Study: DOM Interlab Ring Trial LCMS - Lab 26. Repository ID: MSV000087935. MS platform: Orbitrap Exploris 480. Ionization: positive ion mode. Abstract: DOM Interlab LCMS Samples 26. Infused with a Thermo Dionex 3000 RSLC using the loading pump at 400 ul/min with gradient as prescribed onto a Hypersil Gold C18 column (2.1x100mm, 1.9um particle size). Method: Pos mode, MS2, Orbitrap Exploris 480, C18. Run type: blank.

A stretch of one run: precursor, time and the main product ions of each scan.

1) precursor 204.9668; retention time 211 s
mz,intensity
52.001,3
77.038,3
114.972,4
132.126,3
163.111,3
176.972,5
187.112,4
194.983,3
202.078,100
203.086,20

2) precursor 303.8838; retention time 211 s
mz,intensity
77.092,3
116.838,3
202.078,100
203.085,25
203.962,3
208.883,25
226.893,41
280.868,24

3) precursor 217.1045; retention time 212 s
mz,intensity
51.053,3
79.029,3
89.941,3
124.051,3
155.070,4
172.837,3
189.911,3
199.097,3
202.078,91
203.085,17
217.105,100

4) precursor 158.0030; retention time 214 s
mz,intensity
78.997,2
97.008,10
106.992,18
114.971,1
125.002,100
130.008,3
148.019,10
152.998,1
158.003,11

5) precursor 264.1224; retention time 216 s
mz,intensity
69.070,2
86.096,6
111.073,1
145.993,1
202.078,53
203.083,12
204.067,2
217.097,2
218.101,2
219.103,12
221.075,4
222.077,9
229.899,2
236.130,8
264.124,100

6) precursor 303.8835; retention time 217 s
mz,intensity
124.908,3
151.148,3
152.955,3
153.001,4
153.008,4
153.038,3
173.013,3
190.873,6
202.078,100
203.085,23
208.883,31
226.894,46
252.873,8
280.868,29
301.669,3
303.885,6

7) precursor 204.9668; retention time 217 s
mz,intensity
114.972,6
145.102,4
163.112,3
176.972,5
202.078,100
203.084,19

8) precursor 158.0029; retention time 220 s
mz,intensity
78.997,1
97.008,12
106.992,19
125.003,100
130.008,3
147.024,1
148.019,10
158.003,10

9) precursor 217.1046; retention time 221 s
mz,intensity
107.112,3
123.894,3
202.078,100
203.083,18
217.105,98

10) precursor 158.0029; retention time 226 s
mz,intensity
78.997,2
97.008,13
106.992,18
114.972,1
120.024,1
125.003,100
130.008,3
148.019,10
152.997,1
158.003,11

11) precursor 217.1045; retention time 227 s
mz,intensity
65.076,3
108.937,3
111.044,3
202.078,73
203.084,19
217.105,100

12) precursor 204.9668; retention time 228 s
mz,intensity
114.971,2
159.117,2
176.972,4
181.951,2
202.078,100
203.084,21

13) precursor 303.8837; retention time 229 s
mz,intensity
77.963,2
98.024,2
121.899,3
188.060,2
202.078,100
203.085,19
208.883,20
226.893,29
238.998,2
249.911,3
252.873,4
275.167,3
280.867,22
303.884,4

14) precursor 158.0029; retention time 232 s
mz,intensity
78.997,1
97.008,13
106.992,18
120.024,1
125.003,100
130.008,3
147.023,1
148.019,10
158.003,10

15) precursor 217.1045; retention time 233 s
mz,intensity
153.024,5
153.171,3
173.081,3
202.078,95
203.086,18
217.105,100

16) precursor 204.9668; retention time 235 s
mz,intensity
97.942,3
100.886,3
114.971,4
117.016,3
163.112,4
176.972,4
201.043,3
202.078,100
203.086,16

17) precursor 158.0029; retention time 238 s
mz,intensity
78.997,1
97.008,11
106.992,20
114.971,1
120.024,1
125.003,100
130.008,4
148.019,10
152.997,1
158.003,10

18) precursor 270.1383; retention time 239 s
mz,intensity
93.057,2
115.996,2
125.857,2
196.065,2
202.078,69
203.083,13
214.075,21
227.113,2
240.062,2
270.138,100

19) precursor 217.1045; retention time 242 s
mz,intensity
97.926,3
110.863,3
111.044,4
155.070,4
157.089,3
175.112,3
202.078,100
203.082,15
217.105,96

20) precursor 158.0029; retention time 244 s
mz,intensity
78.997,4
97.008,11
106.992,31
114.972,1
125.003,100
130.008,4
148.019,11
152.997,2
158.003,10

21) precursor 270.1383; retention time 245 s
mz,intensity
97.086,3
202.078,100
203.085,20
214.076,11
233.000,3
262.795,3
270.138,52

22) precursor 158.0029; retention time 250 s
mz,intensity
78.997,1
97.008,10
106.992,18
125.002,100
130.008,4
147.023,1
148.018,11
152.997,1
158.003,9

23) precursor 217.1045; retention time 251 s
mz,intensity
49.982,3
155.070,5
157.984,3
177.970,3
202.078,95
203.083,14
217.105,100

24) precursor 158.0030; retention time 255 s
mz,intensity
78.997,4
97.008,10
106.992,33
125.003,100
130.008,3
147.023,1
148.019,12
152.997,1
158.003,12

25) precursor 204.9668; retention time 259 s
mz,intensity
103.952,3
153.162,4
159.117,6
170.029,4
176.973,5
202.078,100
203.086,23

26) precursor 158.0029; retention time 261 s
mz,intensity
78.997,4
97.008,11
106.992,34
114.972,1
125.003,100
130.008,4
147.023,1
148.019,10
152.998,2
158.003,11

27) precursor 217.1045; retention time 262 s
mz,intensity
154.041,3
155.071,5
162.181,3
164.974,4
175.112,5
178.807,3
202.078,85
203.043,3
203.085,20
217.105,100

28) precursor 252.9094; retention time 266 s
mz,intensity
75.008,3
81.097,3
109.101,3
111.081,3
121.966,21
126.866,12
144.982,7
147.117,3
179.068,3
185.904,15
202.078,100
203.084,17
208.919,4
229.893,24
235.133,5
252.910,5

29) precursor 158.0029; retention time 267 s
mz,intensity
78.997,3
97.008,10
106.992,30
114.971,1
125.003,100
130.008,4
148.018,11
152.998,2
158.003,11

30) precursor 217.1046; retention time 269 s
mz,intensity
70.965,3
107.085,3
121.101,3
152.826,4
155.101,3
202.078,100
203.084,24
217.105,100

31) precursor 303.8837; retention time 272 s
mz,intensity
66.934,3
87.875,3
153.860,4
180.888,4
202.078,100
203.083,20
208.883,21
226.894,30
235.009,3
236.827,3
238.875,5
249.909,4
262.154,3
280.867,18
303.883,7

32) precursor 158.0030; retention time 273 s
mz,intensity
78.997,2
97.008,12
106.992,18
120.023,1
125.003,100
130.008,4
147.023,1
148.018,14
152.998,1
158.003,10

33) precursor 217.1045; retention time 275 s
mz,intensity
55.054,3
80.948,3
101.060,2
129.971,3
202.078,81
203.085,15
217.105,100

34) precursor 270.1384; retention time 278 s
mz,intensity
73.008,3
202.078,100
203.085,20
214.076,8
262.091,3
270.138,15

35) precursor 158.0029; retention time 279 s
mz,intensity
78.997,1
97.008,10
106.992,20
120.024,2
125.003,100
130.008,4
148.019,13
152.997,1
158.003,11

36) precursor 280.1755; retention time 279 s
mz,intensity
113.060,7
151.884,4
161.194,3
164.795,4
202.078,100
203.084,21

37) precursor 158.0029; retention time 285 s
mz,intensity
78.997,4
97.008,11
106.992,31
125.002,100
130.008,4
148.019,11
152.997,1
158.003,12

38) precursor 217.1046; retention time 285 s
mz,intensity
51.973,2
58.981,2
80.948,3
84.034,2
111.044,3
115.046,3
202.078,91
203.086,17
217.105,100

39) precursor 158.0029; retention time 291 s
mz,intensity
78.997,4
97.008,12
106.992,30
120.024,1
125.003,100
130.008,3
147.023,1
148.018,10
152.997,2
158.003,10

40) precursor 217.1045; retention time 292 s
mz,intensity
59.036,3
72.060,3
105.998,3
121.101,3
124.062,3
152.989,3
179.019,3
189.091,3
190.863,3
202.078,92
203.086,18
217.105,100

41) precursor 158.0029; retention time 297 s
mz,intensity
78.997,1
97.008,12
106.992,20
120.024,2
125.002,100
130.008,5
148.018,15
152.997,1
158.003,9

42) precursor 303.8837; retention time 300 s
mz,intensity
70.078,3
93.062,3
182.118,13
202.078,100
203.081,22
208.883,21
226.894,31
280.868,26

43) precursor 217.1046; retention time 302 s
mz,intensity
71.042,3
98.041,2
159.080,3
202.078,87
203.084,17
217.105,100

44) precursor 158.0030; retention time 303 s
mz,intensity
78.997,2
97.008,13
106.992,20
120.023,1
125.003,100
130.008,4
147.023,1
148.019,15
158.003,11

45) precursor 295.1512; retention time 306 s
mz,intensity
80.883,3
123.042,6
123.081,4
133.158,2
181.083,9
202.078,100
203.082,17
207.100,4
237.110,7
265.799,3
295.151,49

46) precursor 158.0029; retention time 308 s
mz,intensity
78.997,3
97.008,12
106.992,33
114.971,1
120.023,1
125.002,100
130.008,6
143.013,1
148.018,14
158.003,12

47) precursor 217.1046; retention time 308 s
mz,intensity
83.033,2
97.942,3
119.085,3
202.078,100
203.085,15
217.105,92

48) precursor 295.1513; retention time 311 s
mz,intensity
56.923,3
57.007,4
100.064,3
109.101,3
123.042,15
123.080,5
172.119,3
181.084,10
202.078,100
203.084,19
235.131,4
237.110,9
280.825,3
295.152,53

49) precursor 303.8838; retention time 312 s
mz,intensity
58.901,3
63.916,3
108.932,3
182.118,8
190.873,4
202.078,100
203.084,19
208.883,18
226.894,24
239.149,3
241.830,3
252.873,4
280.868,20
290.110,3
298.880,4

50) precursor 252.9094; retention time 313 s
mz,intensity
57.891,4
95.908,4
107.086,5
121.966,21
123.042,6
123.081,6
126.866,7
135.080,4
144.982,9
185.903,18
193.085,4
202.078,100
203.083,16
208.920,5
229.893,29
235.133,6
252.909,8

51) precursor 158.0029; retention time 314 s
mz,intensity
78.997,3
97.008,11
106.992,31
125.003,100
130.008,5
147.023,1
148.019,13
152.998,1
158.003,11

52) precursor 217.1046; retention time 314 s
mz,intensity
80.948,3
115.150,3
121.101,3
171.117,3
189.090,2
202.078,83
203.085,13
217.105,100

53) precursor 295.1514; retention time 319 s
mz,intensity
62.090,4
95.966,4
123.042,16
181.084,13
195.099,5
202.078,100
203.085,19
237.110,10
271.846,4
275.818,4
295.151,65

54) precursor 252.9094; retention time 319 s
mz,intensity
85.065,5
111.044,3
113.059,4
119.085,3
121.102,3
121.966,19
123.042,9
123.080,6
126.867,9
135.080,3
151.113,3
152.983,3
179.068,3
185.904,9
195.101,7
202.078,100
203.082,17
213.112,3
229.893,21
252.910,4

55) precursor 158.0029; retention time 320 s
mz,intensity
78.997,3
97.008,10
106.992,30
120.024,1
125.003,100
130.008,4
148.018,13
158.003,11

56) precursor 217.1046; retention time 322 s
mz,intensity
153.106,3
170.079,3
202.078,76
203.084,15
217.105,100

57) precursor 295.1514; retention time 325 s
mz,intensity
123.042,6
123.081,4
202.078,100
203.084,19
203.097,3
225.887,3
235.095,4
237.110,7
281.217,3
295.152,46

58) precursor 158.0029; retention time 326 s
mz,intensity
78.997,4
97.008,11
106.992,33
120.024,1
125.003,100
130.008,5
147.023,1
148.019,11
158.003,10

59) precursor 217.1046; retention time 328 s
mz,intensity
63.892,2
130.957,2
175.112,3
175.134,3
202.078,71
203.083,13
217.105,100

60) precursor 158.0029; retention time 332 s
mz,intensity
78.997,3
97.008,10
106.992,31
120.023,1
125.002,100
130.008,6
147.023,1
148.019,15
152.997,2
158.003,9

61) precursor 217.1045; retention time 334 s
mz,intensity
95.948,3
152.880,3
202.078,75
203.084,13
217.105,100

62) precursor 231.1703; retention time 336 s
mz,intensity
99.110,3
202.078,100
203.083,21
231.170,16

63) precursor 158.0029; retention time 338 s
mz,intensity
78.997,3
97.008,11
106.992,32
114.972,1
120.024,1
125.003,100
130.008,5
147.023,1
148.019,13
152.997,1
158.003,12
